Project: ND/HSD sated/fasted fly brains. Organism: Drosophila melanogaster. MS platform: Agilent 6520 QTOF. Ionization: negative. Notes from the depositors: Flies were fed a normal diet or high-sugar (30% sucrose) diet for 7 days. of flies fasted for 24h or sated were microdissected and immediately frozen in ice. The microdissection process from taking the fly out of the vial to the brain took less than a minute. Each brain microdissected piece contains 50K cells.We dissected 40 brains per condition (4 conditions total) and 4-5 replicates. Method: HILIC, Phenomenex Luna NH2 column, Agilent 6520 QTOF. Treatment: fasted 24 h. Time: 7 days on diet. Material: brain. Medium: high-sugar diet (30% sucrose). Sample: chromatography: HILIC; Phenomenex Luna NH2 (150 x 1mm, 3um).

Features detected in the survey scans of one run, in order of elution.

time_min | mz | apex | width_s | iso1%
5.45 | 275.172 | 8.0e2 | 12 | -
5.45 | 706.212 | 7.8e2 | 18 | -
5.46 | 336.900 | 7.7e2 | 18 | -
5.46 | 848.548 | 6.8e2 | 33 | -
5.48 | 337.232 | 1.4e3 | 16 | -
5.50 | 882.518 | 1.4e3 | 38 | 78
5.50 | 283.415 | 9.9e2 | 8 | -
5.50 | 261.058 | 7.4e2 | 13 | -
5.50 | 424.113 | 7.3e2 | 19 | -
5.50 | 383.063 | 7.1e2 | 7 | -
5.51 | 597.347 | 1.4e3 | 31 | -
5.51 | 958.966 | 7.1e2 | 14 | -
5.53 | 845.536 | 1.4e3 | 27 | 61
5.53 | 177.042 | 8.8e2 | 14 | -
5.53 | 897.487 | 8.5e2 | 40 | -
5.56 | 373.204 | 1.0e3 | 29 | 33
5.56 | 235.178 | 1.0e3 | 7 | -
5.56 | 849.549 | 7.2e2 | 10 | -
5.58 | 224.056 | 1.6e3 | 19 | -
5.60 | 176.046 | 1.6e3 | 15 | -
5.60 | 337.227 | 1.1e3 | 10 | -
5.60 | 821.525 | 8.7e2 | 32 | 54
5.60 | 129.090 | 6.7e2 | 21 | -
5.61 | 115.076 | 1.2e3 | 50 | -
5.61 | 381.086 | 1.1e3 | 19 | -
5.61 | 277.365 | 8.6e2 | 11 | -
5.61 | 212.073 | 7.6e2 | 19 | -
5.61 | 843.504 | 7.4e2 | 40 | -
5.61 | 121.032 | 6.4e2 | 11 | -
5.63 | 89.024 | 1.5e3 | 57 | -
5.63 | 877.487 | 9.9e2 | 26 | -
5.63 | 225.187 | 9.1e2 | 10 | -
5.63 | 939.502 | 8.1e2 | 18 | 50
5.63 | 150.934 | 7.5e2 | 18 | -
5.63 | 161.043 | 7.0e2 | 10 | -
5.65 | 336.896 | 9.0e2 | 20 | -
5.65 | 215.036 | 7.3e2 | 12 | -
5.66 | 379.243 | 1.3e3 | 17 | -
5.66 | 258.920 | 1.2e3 | 41 | -
5.66 | 335.221 | 6.6e2 | 30 | -
5.70 | 285.098 | 1.5e3 | 13 | -
5.70 | 235.182 | 9.1e2 | 5 | -
5.71 | 423.040 | 1.5e3 | 12 | -
5.71 | 387.114 | 6.7e2 | 18 | -
5.73 | 150.937 | 7.4e2 | 16 | -
5.73 | 663.319 | 7.1e2 | 11 | -
5.75 | 176.932 | 6.7e2 | 8 | -
5.78 | 251.201 | 9.7e2 | 32 | -
5.80 | 810.520 | 8.9e2 | 40 | -
5.80 | 741.176 | 8.5e2 | 13 | -
5.81 | 421.041 | 1.6e3 | 64 | -
5.81 | 297.244 | 1.5e3 | 43 | -
5.81 | 239.200 | 1.2e3 | 36 | -
5.81 | 210.924 | 9.8e2 | 9 | -
5.81 | 113.024 | 9.1e2 | 55 | -
5.81 | 235.180 | 7.3e2 | 16 | -
5.83 | 381.082 | 1.5e3 | 12 | -
5.83 | 285.103 | 1.5e3 | 8 | -
5.85 | 205.156 | 9.9e2 | 7 | -
5.86 | 403.133 | 9.4e2 | 56 | -
5.86 | 215.033 | 9.1e2 | 14 | -
5.88 | 685.230 | 1.3e3 | 44 | 23
5.91 | 706.209 | 1.3e3 | 34 | -
5.91 | 859.800 | 6.8e2 | 7 | -
5.93 | 381.086 | 1.6e3 | 7 | -
5.93 | 210.918 | 1.2e3 | 11 | -
5.93 | 461.041 | 1.1e3 | 43 | -
5.93 | 523.059 | 1.1e3 | 42 | -
5.93 | 156.947 | 9.1e2 | 36 | -
5.93 | 453.091 | 8.2e2 | 34 | -
5.95 | 721.179 | 1.7e3 | 40 | -
5.95 | 215.036 | 9.8e2 | 13 | -
5.95 | 261.057 | 8.8e2 | 14 | -
5.96 | 336.900 | 1.1e3 | 19 | -
5.96 | 226.189 | 7.7e2 | 16 | -
5.98 | 193.054 | 1.3e3 | 94 | -
5.98 | 743.170 | 9.7e2 | 39 | -
5.98 | 233.045 | 7.7e2 | 28 | -
6.00 | 385.072 | 2.0e3 | 44 | -
6.00 | 205.159 | 7.2e2 | 27 | -
6.01 | 415.041 | 1.1e3 | 60 | -
6.03 | 570.321 | 1.5e3 | 28 | -
6.03 | 345.172 | 1.4e3 | 24 | -
6.03 | 383.066 | 1.3e3 | 37 | -
6.03 | 741.184 | 1.1e3 | 36 | -
6.03 | 311.181 | 9.9e2 | 44 | -
6.03 | 417.049 | 8.4e2 | 8 | -
6.03 | 453.288 | 8.1e2 | 34 | -
6.05 | 116.071 | 1.5e3 | 49 | -
6.05 | 591.305 | 9.1e2 | 18 | -
6.05 | 270.880 | 8.5e2 | 51 | -
6.05 | 483.130 | 8.2e2 | 21 | -
6.05 | 344.116 | 7.8e2 | 27 | -
6.06 | 210.921 | 9.9e2 | 8 | -
6.06 | 161.043 | 8.9e2 | 41 | -
6.06 | 803.472 | 7.9e2 | 42 | -
6.06 | 212.075 | 7.3e2 | 22 | -
6.06 | 605.995 | 7.2e2 | 22 | -
6.08 | 984.003 | 1.3e3 | 8 | -
6.08 | 691.975 | 1.2e3 | 19 | -
